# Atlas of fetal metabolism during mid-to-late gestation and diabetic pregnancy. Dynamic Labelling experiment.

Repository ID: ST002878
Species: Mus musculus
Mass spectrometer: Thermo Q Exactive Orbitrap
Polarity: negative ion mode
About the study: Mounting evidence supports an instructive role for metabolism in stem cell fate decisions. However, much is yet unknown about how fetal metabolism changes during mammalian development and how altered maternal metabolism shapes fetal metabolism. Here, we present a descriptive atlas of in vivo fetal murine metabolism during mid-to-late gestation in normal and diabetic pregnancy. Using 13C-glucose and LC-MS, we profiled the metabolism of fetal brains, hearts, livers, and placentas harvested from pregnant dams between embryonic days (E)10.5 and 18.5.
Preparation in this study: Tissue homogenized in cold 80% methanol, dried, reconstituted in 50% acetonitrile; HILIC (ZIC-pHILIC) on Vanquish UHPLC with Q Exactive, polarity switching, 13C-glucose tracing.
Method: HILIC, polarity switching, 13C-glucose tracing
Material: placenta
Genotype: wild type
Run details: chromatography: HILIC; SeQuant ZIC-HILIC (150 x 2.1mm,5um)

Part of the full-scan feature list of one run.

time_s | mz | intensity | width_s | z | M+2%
891 | 96.9913 | 9.5e3 | 69 | - | -
891 | 117.0543 | 8.9e3 | 89 | - | -
894 | 434.8534 | 7.0e4 | 46 | - | -
894 | 368.8825 | 5.2e4 | 67 | - | -
894 | 589.9093 | 5.0e4 | 46 | - | -
894 | 523.9376 | 4.3e4 | 50 | - | -
894 | 472.8319 | 2.4e4 | 36 | - | -
894 | 662.7559 | 2.4e4 | 39 | - | -
894 | 300.9155 | 2.3e4 | 46 | - | -
894 | 83.0237 | 1.8e4 | 54 | - | -
894 | 419.8502 | 1.8e4 | 33 | - | -
894 | 132.0553 | 1.4e4 | 68 | - | -
894 | 125.0958 | 1.0e4 | 147 | - | -
894 | 335.8819 | 1.0e4 | 36 | - | -
898 | 436.8431 | 4.7e4 | 46 | - | -
898 | 629.9017 | 3.9e4 | 46 | - | -
898 | 588.7885 | 3.0e4 | 46 | - | -
898 | 391.8662 | 2.4e4 | 39 | - | -
898 | 388.8629 | 2.1e4 | 33 | - | -
898 | 596.7842 | 2.0e4 | 39 | - | -
898 | 210.0795 | 1.8e4 | 46 | - | -
898 | 735.8658 | 1.7e4 | 36 | - | -
898 | 538.8040 | 1.6e4 | 33 | - | -
898 | 555.8022 | 1.6e4 | 33 | - | -
898 | 644.7683 | 1.6e4 | 33 | - | -
898 | 554.8011 | 1.5e4 | 39 | - | -
898 | 330.8792 | 1.5e4 | 40 | - | -
898 | 446.8348 | 1.5e4 | 26 | - | -
898 | 549.7950 | 1.3e4 | 26 | - | -
898 | 412.8580 | 1.2e4 | 23 | - | -
898 | 340.8966 | 9.7e3 | 37 | - | -
898 | 194.0810 | 8.8e3 | 30 | - | -
901 | 474.8461 | 4.2e4 | 43 | - | -
901 | 359.8688 | 3.6e4 | 50 | - | -
901 | 406.8795 | 2.3e4 | 39 | - | -
901 | 465.8326 | 2.2e4 | 36 | - | -
901 | 558.7993 | 2.2e4 | 33 | - | -
901 | 373.8835 | 1.9e4 | 36 | - | -
901 | 422.8566 | 1.7e4 | 33 | - | -
901 | 403.8733 | 1.4e4 | 29 | - | -
901 | 441.8455 | 1.4e4 | 30 | - | -
901 | 328.8883 | 1.4e4 | 44 | - | -
901 | 801.8377 | 1.2e4 | 36 | - | -
904 | 351.8886 | 5.2e4 | 39 | - | -
904 | 646.7820 | 3.9e4 | 46 | - | -
904 | 409.8543 | 1.8e4 | 33 | - | -
904 | 505.8232 | 1.7e4 | 33 | - | -
904 | 490.8204 | 1.4e4 | 36 | - | -
904 | 701.7476 | 1.4e4 | 20 | - | -
904 | 478.8306 | 1.3e4 | 23 | - | -
904 | 435.8424 | 1.2e4 | 20 | - | -
904 | 842.6989 | 1.1e4 | 23 | - | -
904 | 432.8137 | 1.1e4 | 53 | - | -
904 | 599.7745 | 9.8e3 | 30 | - | -
908 | 350.8688 | 1.7e5 | 50 | - | -
908 | 591.7859 | 2.0e4 | 33 | - | -
908 | 340.9080 | 1.6e4 | 39 | - | -
908 | 298.9064 | 1.6e4 | 29 | - | -
908 | 655.7593 | 1.4e4 | 26 | - | -
908 | 94.9823 | 1.4e4 | 13 | - | -
908 | 409.3558 | 1.2e4 | 33 | - | -
908 | 385.3754 | 1.2e4 | 26 | - | -
908 | 535.8011 | 1.1e4 | 26 | - | -
908 | 445.8442 | 1.0e4 | 33 | - | -
908 | 178.0530 | 9.2e3 | 53 | - | -
911 | 456.8329 | 1.2e5 | 46 | - | -
911 | 522.8033 | 7.2e4 | 39 | - | -
911 | 628.7678 | 7.0e4 | 39 | - | -
911 | 562.7963 | 6.0e4 | 43 | - | -
911 | 404.8706 | 3.5e4 | 33 | - | -
911 | 695.8733 | 2.9e4 | 39 | - | -
911 | 452.8359 | 2.4e4 | 36 | - | -
911 | 461.8359 | 2.0e4 | 33 | - | -
911 | 280.9416 | 1.8e4 | 53 | - | -
911 | 425.8484 | 1.6e4 | 43 | - | -
911 | 564.7887 | 1.5e4 | 33 | - | -
911 | 366.8869 | 1.4e4 | 36 | - | -
911 | 647.7707 | 1.4e4 | 26 | - | -
911 | 160.9479 | 1.3e4 | 43 | - | -
911 | 656.7524 | 1.3e4 | 33 | - | -
911 | 323.8819 | 1.3e4 | 36 | - | -
911 | 417.8437 | 1.3e4 | 33 | - | -
911 | 139.9741 | 1.3e4 | 239 | - | -
911 | 352.8673 | 1.1e4 | 26 | - | -
914 | 384.8745 | 1.0e5 | 39 | - | -
914 | 840.6965 | 7.6e4 | 36 | - | -
914 | 306.9206 | 4.6e4 | 60 | - | -
914 | 372.8919 | 4.3e4 | 53 | - | -
914 | 331.8926 | 4.1e4 | 43 | - | -
914 | 668.7615 | 3.7e4 | 39 | - | -
914 | 488.8271 | 3.6e4 | 39 | - | -
914 | 438.8634 | 2.7e4 | 53 | - | -
914 | 478.8559 | 2.5e4 | 36 | - | -
914 | 774.7250 | 2.3e4 | 29 | - | -
914 | 428.8513 | 2.1e4 | 39 | - | -
914 | 860.6954 | 2.0e4 | 26 | - | -
914 | 346.9126 | 1.8e4 | 36 | - | -
914 | 988.6456 | 1.7e4 | 29 | - | -
914 | 880.6897 | 1.7e4 | 29 | - | -
914 | 652.7563 | 1.4e4 | 33 | - | -
917 | 408.8528 | 1.1e5 | 36 | - | -
917 | 375.8674 | 6.4e4 | 36 | - | -
917 | 580.8106 | 6.1e4 | 57 | - | -
917 | 417.8605 | 3.4e4 | 39 | - | -
917 | 412.8843 | 2.4e4 | 29 | - | -
917 | 608.7858 | 2.2e4 | 36 | - | -
917 | 91.6368 | 2.2e4 | 30 | - | -
917 | 376.8646 | 2.1e4 | 16 | - | -
917 | 101.9794 | 2.0e4 | 60 | - | -
917 | 437.8565 | 1.8e4 | 26 | - | -
917 | 720.7628 | 1.5e4 | 33 | - | -
917 | 648.7646 | 1.5e4 | 26 | - | -
917 | 449.8421 | 1.4e4 | 39 | - | -
917 | 114.9567 | 1.3e4 | 209 | - | -
917 | 621.7818 | 1.2e4 | 26 | - | -
921 | 673.7637 | 6.9e4 | 20 | - | -
921 | 746.7418 | 6.3e4 | 17 | - | -
921 | 832.7091 | 4.0e4 | 10 | - | -
921 | 726.7445 | 3.8e4 | 16 | - | -
921 | 900.6906 | 2.9e4 | 24 | - | -
921 | 386.8793 | 2.5e4 | 23 | - | -
921 | 439.8613 | 2.3e4 | 13 | - | -
921 | 109.9845 | 2.2e4 | 80 | - | -
921 | 694.7549 | 1.7e4 | 36 | - | -
921 | 177.0906 | 1.1e4 | 39 | - | -
924 | 758.7508 | 1.5e5 | 30 | - | -
924 | 754.0793 | 1.3e5 | 20 | - | -
924 | 401.3681 | 1.1e5 | 27 | - | -
924 | 526.8264 | 8.9e4 | 27 | - | -
924 | 613.2958 | 8.8e4 | 24 | 2 | -
924 | 633.2922 | 8.1e4 | 24 | - | -
924 | 686.2741 | 7.4e4 | 24 | - | -
924 | 368.3823 | 6.9e4 | 30 | - | -
924 | 348.3862 | 6.8e4 | 30 | 2 | -
924 | 719.2597 | 6.4e4 | 24 | 2 | -
924 | 743.2551 | 4.9e4 | 17 | - | -
924 | 91.6375 | 4.3e4 | 21 | - | -
924 | 683.7715 | 4.1e4 | 17 | - | -
924 | 838.3876 | 4.1e4 | 17 | 3 | -
924 | 866.7149 | 2.4e4 | 17 | - | -
924 | 944.6836 | 1.8e4 | 14 | - | -
927 | 860.0433 | 1.3e5 | 20 | - | -
927 | 970.6785 | 1.3e5 | 27 | 1 | -
927 | 950.6820 | 1.3e5 | 24 | 1 | -
927 | 838.0532 | 1.3e5 | 17 | - | -
927 | 895.3649 | 1.2e5 | 24 | - | -
927 | 983.6684 | 1.1e5 | 24 | - | -
927 | 789.4009 | 9.1e4 | 20 | - | -
927 | 767.4106 | 8.2e4 | 24 | - | -
927 | 772.2418 | 6.8e4 | 24 | 2 | -
927 | 979.3382 | 6.2e4 | 17 | - | -
927 | 580.3099 | 6.1e4 | 24 | - | -
927 | 873.7088 | 6.0e4 | 17 | - | -
927 | 825.2244 | 5.7e4 | 21 | - | -
927 | 710.2690 | 5.5e4 | 20 | - | -
927 | 898.2029 | 5.1e4 | 17 | 2 | -
927 | 763.2509 | 5.1e4 | 24 | 2 | -
927 | 792.2381 | 5.1e4 | 20 | 2 | -
927 | 931.1879 | 4.3e4 | 17 | - | -
927 | 816.2333 | 4.2e4 | 17 | - | -
927 | 789.7353 | 3.7e4 | 17 | - | -
927 | 951.1851 | 3.7e4 | 17 | 2 | -
927 | 984.1696 | 3.5e4 | 17 | - | -
927 | 79.8634 | 3.4e4 | 14 | - | -
927 | 944.3512 | 3.3e4 | 17 | - | -
927 | 690.2730 | 3.2e4 | 20 | - | -
927 | 122.9592 | 2.6e4 | 14 | - | -
927 | 70.3110 | 2.3e4 | 17 | - | -
927 | 182.9873 | 2.3e4 | 34 | - | -
927 | 732.4240 | 2.0e4 | 14 | - | -
931 | 202.9513 | 2.1e5 | 17 | - | -
931 | 652.7868 | 2.0e5 | 30 | - | -
931 | 211.9516 | 2.0e5 | 14 | - | -
931 | 272.9209 | 2.0e5 | 17 | - | -
931 | 253.9261 | 2.0e5 | 17 | - | -
931 | 383.8876 | 1.5e5 | 27 | - | -
931 | 489.8516 | 1.5e5 | 30 | 1 | -
931 | 908.6996 | 1.4e5 | 24 | - | -
931 | 873.3748 | 1.4e5 | 21 | - | -
931 | 82.9732 | 1.4e5 | 17 | - | -
931 | 293.9188 | 1.2e5 | 17 | - | -
931 | 802.7329 | 1.1e5 | 24 | - | -
931 | 864.7149 | 1.1e5 | 27 | - | -
931 | 187.9539 | 1.0e5 | 17 | - | -
931 | 944.0168 | 1.0e5 | 17 | - | -
931 | 359.8910 | 9.9e4 | 21 | - | -
931 | 453.8484 | 9.7e4 | 30 | - | -
931 | 256.9259 | 9.2e4 | 17 | - | -
931 | 134.9716 | 9.0e4 | 24 | - | -
931 | 666.2780 | 8.9e4 | 24 | 2 | -
931 | 326.9164 | 8.6e4 | 14 | - | -
931 | 555.8231 | 8.2e4 | 30 | - | -
931 | 683.4368 | 8.1e4 | 20 | - | -
931 | 696.7679 | 8.1e4 | 17 | - | -
931 | 732.0894 | 7.7e4 | 20 | - | -
931 | 966.0069 | 7.5e4 | 17 | - | -
931 | 560.3136 | 7.2e4 | 27 | 2 | -
931 | 399.8822 | 6.6e4 | 24 | - | -
931 | 190.9536 | 6.5e4 | 17 | - | -
931 | 100.0002 | 6.4e4 | 21 | - | -
931 | 796.2366 | 6.0e4 | 17 | - | -
931 | 860.3778 | 6.0e4 | 17 | - | -
931 | 739.2561 | 5.8e4 | 24 | 2 | -
931 | 204.9693 | 5.6e4 | 14 | - | -
931 | 124.0000 | 5.6e4 | 21 | - | -
931 | 101.9874 | 5.5e4 | 24 | - | -
931 | 163.9925 | 5.4e4 | 17 | - | -
931 | 266.9283 | 5.3e4 | 63 | - | -
931 | 134.9841 | 5.1e4 | 27 | - | -
931 | 270.9416 | 5.1e4 | 14 | - | -
931 | 845.2199 | 4.9e4 | 24 | 2 | -
931 | 314.8990 | 4.9e4 | 37 | - | -
931 | 595.8155 | 4.9e4 | 27 | - | -
931 | 199.9541 | 4.8e4 | 14 | - | -
931 | 74.9950 | 4.7e4 | 21 | - | -
931 | 200.9561 | 4.6e4 | 63 | - | -
931 | 227.9467 | 4.5e4 | 14 | - | -
931 | 922.1974 | 4.5e4 | 17 | - | -
931 | 825.0579 | 4.5e4 | 17 | - | -
931 | 909.0305 | 4.2e4 | 17 | - | -
931 | 102.9884 | 4.2e4 | 24 | - | -
931 | 240.9487 | 4.0e4 | 60 | - | -
931 | 701.7793 | 3.9e4 | 30 | - | -
931 | 931.0208 | 3.9e4 | 14 | 3 | -
931 | 874.0432 | 3.7e4 | 14 | - | -
931 | 220.9520 | 3.7e4 | 14 | - | -
931 | 296.9184 | 3.5e4 | 14 | - | -
931 | 131.9663 | 3.4e4 | 14 | - | -
931 | 860.7114 | 3.3e4 | 14 | - | -
931 | 149.9769 | 3.2e4 | 14 | - | -
931 | 654.7870 | 2.9e4 | 17 | - | -
931 | 196.9544 | 2.9e4 | 14 | - | -
931 | 302.9191 | 2.8e4 | 14 | - | -
931 | 158.9873 | 2.6e4 | 17 | - | -
931 | 465.8541 | 2.5e4 | 20 | - | -
931 | 81.9896 | 2.3e4 | 21 | - | -
931 | 825.3895 | 2.1e4 | 17 | - | -
931 | 143.0334 | 1.6e4 | 24 | - | -
931 | 295.4043 | 1.5e4 | 23 | - | -
934 | 122.9708 | 8.1e4 | 17 | - | -
934 | 878.2059 | 4.9e4 | 17 | 2 | -
934 | 754.4152 | 4.2e4 | 17 | - | -
934 | 902.2007 | 3.7e4 | 20 | - | -
934 | 803.0666 | 3.5e4 | 14 | 3 | -
934 | 400.8938 | 3.0e4 | 27 | - | -
934 | 362.8899 | 2.7e4 | 34 | - | -
934 | 155.1063 | 1.7e4 | 319 | - | -
934 | 241.2163 | 1.4e4 | 407 | - | -
934 | 269.2478 | 1.3e4 | 368 | - | -
938 | 384.8926 | 1.2e5 | 17 | - | -
938 | 318.9212 | 1.2e5 | 17 | - | -
938 | 624.8031 | 7.7e4 | 10 | - | -
938 | 677.7857 | 7.2e4 | 14 | - | -
938 | 596.8205 | 7.2e4 | 14 | - | -
938 | 424.8854 | 7.2e4 | 14 | - | -
938 | 604.8076 | 7.0e4 | 14 | - | -
938 | 710.7713 | 5.9e4 | 14 | - | -
938 | 730.7677 | 5.8e4 | 17 | - | -
938 | 914.7122 | 5.8e4 | 10 | - | -
938 | 551.8255 | 5.3e4 | 10 | - | -
938 | 261.9501 | 5.3e4 | 14 | - | -
938 | 816.7353 | 4.5e4 | 14 | - | -
938 | 571.8208 | 4.0e4 | 17 | - | -
938 | 869.7165 | 3.9e4 | 14 | - | -
938 | 830.0482 | 3.7e4 | 24 | - | -
938 | 942.6938 | 3.2e4 | 21 | - | -
941 | 355.8714 | 1.9e5 | 10 | - | -
941 | 946.6596 | 1.6e5 | 10 | - | -
941 | 375.8675 | 1.5e5 | 10 | - | -
941 | 640.7771 | 1.4e5 | 10 | - | -
945 | 293.8977 | 1.1e5 | 14 | - | -
945 | 359.8691 | 1.1e5 | 10 | - | -
945 | 253.9052 | 1.0e5 | 10 | - | -
945 | 206.9101 | 9.2e4 | 14 | - | -
945 | 187.9330 | 5.6e4 | 14 | - | -
945 | 246.9029 | 5.1e4 | 10 | - | -
945 | 222.9225 | 4.4e4 | 21 | - | -
948 | 344.8219 | 9.5e4 | 14 | - | -
948 | 400.7881 | 8.7e4 | 10 | - | -
948 | 269.8791 | 8.6e4 | 10 | - | -
948 | 262.8770 | 8.4e4 | 10 | - | -
948 | 325.8454 | 5.4e4 | 14 | - | -
948 | 158.9488 | 2.7e4 | 27 | - | -
952 | 140.9381 | 8.5e4 | 28 | - | -
952 | 116.9531 | 6.8e4 | 21 | - | -
952 | 161.9559 | 6.0e4 | 24 | - | -
952 | 896.4682 | 5.2e4 | 24 | - | -
952 | 238.8965 | 4.5e4 | 24 | - | -
952 | 184.9281 | 3.1e4 | 24 | - | -
952 | 814.5204 | 2.6e4 | 24 | - | -
952 | 425.7628 | 2.5e4 | 24 | - | -
952 | 619.6448 | 1.4e4 | 24 | - | -
955 | 194.9066 | 1.8e5 | 21 | - | -
955 | 498.7079 | 1.5e5 | 28 | - | -
955 | 552.6758 | 1.5e5 | 28 | - | -
955 | 320.8423 | 1.3e5 | 21 | - | -
955 | 341.8190 | 1.1e5 | 28 | - | -
955 | 596.6657 | 1.0e5 | 28 | - | -
955 | 554.6737 | 8.0e4 | 28 | - | -
955 | 458.7541 | 8.0e4 | 28 | - | -
955 | 115.9741 | 7.9e4 | 21 | - | -
955 | 423.7647 | 7.5e4 | 28 | - | -
955 | 479.7307 | 6.3e4 | 28 | - | -
955 | 203.9071 | 5.7e4 | 24 | - | -
955 | 598.6639 | 5.3e4 | 24 | - | -
955 | 890.4617 | 5.1e4 | 17 | - | -
955 | 287.8511 | 4.5e4 | 28 | - | -
955 | 420.7982 | 3.3e4 | 24 | - | -
955 | 322.8404 | 3.2e4 | 21 | - | -
955 | 736.5758 | 3.1e4 | 21 | - | -
955 | 343.8173 | 3.0e4 | 28 | - | -
955 | 558.7095 | 2.9e4 | 21 | - | -
955 | 460.7523 | 2.9e4 | 28 | - | -
955 | 362.7943 | 2.8e4 | 28 | - | -
955 | 418.7606 | 2.7e4 | 28 | - | -
955 | 202.9001 | 2.5e4 | 14 | - | -
955 | 139.9796 | 2.5e4 | 17 | - | -
955 | 188.9016 | 2.5e4 | 24 | - | -
955 | 500.7061 | 2.4e4 | 28 | - | -
955 | 224.8822 | 2.1e4 | 24 | - | -
955 | 301.8475 | 2.0e4 | 28 | - | -
955 | 235.1327 | 2.0e4 | 83 | - | -
955 | 192.9143 | 1.8e4 | 38 | - | -
955 | 658.6661 | 1.7e4 | 21 | - | -
955 | 280.8490 | 1.4e4 | 24 | - | -
955 | 439.7593 | 1.2e4 | 21 | - | -
958 | 612.6391 | 2.1e5 | 17 | - | -
958 | 98.9471 | 1.8e5 | 17 | - | -
958 | 392.7826 | 1.6e5 | 14 | - | -
958 | 476.7257 | 1.6e5 | 21 | - | -
958 | 570.6477 | 1.6e5 | 17 | - | -
958 | 652.5931 | 1.5e5 | 17 | - | -
958 | 439.7384 | 1.4e5 | 17 | - | -
958 | 359.7910 | 1.4e5 | 14 | - | -
958 | 218.9127 | 1.4e5 | 21 | - | -
958 | 219.8810 | 1.3e5 | 14 | - | -
958 | 614.6377 | 1.3e5 | 17 | - | -
958 | 378.7676 | 1.2e5 | 14 | - | -
958 | 296.8227 | 1.2e5 | 14 | - | -
958 | 536.7277 | 1.2e5 | 14 | - | -
958 | 438.7698 | 1.1e5 | 14 | - | -
958 | 574.6834 | 1.0e5 | 17 | - | -
958 | 310.8371 | 1.0e5 | 14 | - | -
958 | 401.7825 | 9.9e4 | 14 | - | -
958 | 256.8689 | 9.8e4 | 14 | - | -
958 | 788.5067 | 8.7e4 | 17 | - | -
958 | 174.9227 | 8.5e4 | 21 | - | -
958 | 434.7341 | 8.0e4 | 14 | - | -
958 | 179.9282 | 8.0e4 | 14 | - | -
958 | 300.8584 | 7.9e4 | 14 | - | -
958 | 516.6796 | 7.9e4 | 17 | - | -
958 | 790.5052 | 7.7e4 | 17 | - | -
958 | 712.5958 | 7.4e4 | 17 | - | -
958 | 495.7047 | 7.3e4 | 17 | - | -
958 | 212.8787 | 6.9e4 | 14 | - | -
958 | 394.7801 | 6.9e4 | 14 | - | -
958 | 926.4190 | 6.9e4 | 17 | - | -
958 | 752.5486 | 6.9e4 | 17 | - | -
958 | 441.7366 | 6.8e4 | 14 | - | -
958 | 750.5511 | 6.8e4 | 17 | - | -
958 | 577.6501 | 6.8e4 | 17 | - | -
958 | 317.8217 | 6.4e4 | 14 | - | -
958 | 910.4437 | 6.4e4 | 17 | 1 | 90
958 | 928.4168 | 6.3e4 | 17 | - | -
958 | 674.6393 | 6.0e4 | 17 | - | -
958 | 888.4631 | 5.9e4 | 17 | - | -
958 | 150.9454 | 5.3e4 | 21 | - | -
958 | 872.4890 | 5.1e4 | 21 | - | -
958 | 576.6816 | 5.0e4 | 17 | - | -
958 | 714.5931 | 4.9e4 | 17 | - | -
958 | 538.7260 | 4.8e4 | 14 | - | -
958 | 314.8498 | 4.8e4 | 21 | - | -
958 | 376.8087 | 4.6e4 | 28 | - | -
958 | 403.7809 | 4.5e4 | 14 | - | -
958 | 100.9632 | 4.4e4 | 21 | - | -
958 | 240.8626 | 4.1e4 | 14 | - | -
958 | 616.6358 | 4.1e4 | 17 | 1 | -
958 | 195.9406 | 4.1e4 | 14 | - | -
958 | 579.6488 | 4.1e4 | 17 | - | -
958 | 844.4737 | 4.0e4 | 17 | - | -
958 | 850.5087 | 3.9e4 | 17 | - | -
958 | 676.6377 | 3.8e4 | 17 | - | -
958 | 270.8478 | 3.7e4 | 24 | - | -
958 | 398.8163 | 3.7e4 | 14 | - | -
958 | 706.5604 | 3.6e4 | 17 | - | -
958 | 260.9050 | 3.6e4 | 14 | - | -
958 | 159.0050 | 3.5e4 | 24 | - | -
958 | 636.6841 | 3.5e4 | 14 | - | -
958 | 366.7934 | 3.4e4 | 17 | - | -
958 | 539.6943 | 3.4e4 | 17 | - | -
958 | 654.5915 | 3.3e4 | 17 | - | -
958 | 97.9635 | 3.3e4 | 21 | - | -
958 | 572.6459 | 3.2e4 | 17 | - | -
958 | 712.5627 | 3.1e4 | 14 | - | -
958 | 263.8711 | 3.1e4 | 14 | - | -
958 | 828.4995 | 3.0e4 | 17 | - | -
958 | 232.9042 | 3.0e4 | 17 | - | -
958 | 222.0194 | 3.0e4 | 21 | - | -
958 | 373.7879 | 2.9e4 | 17 | - | -
958 | 144.9529 | 2.9e4 | 24 | - | -
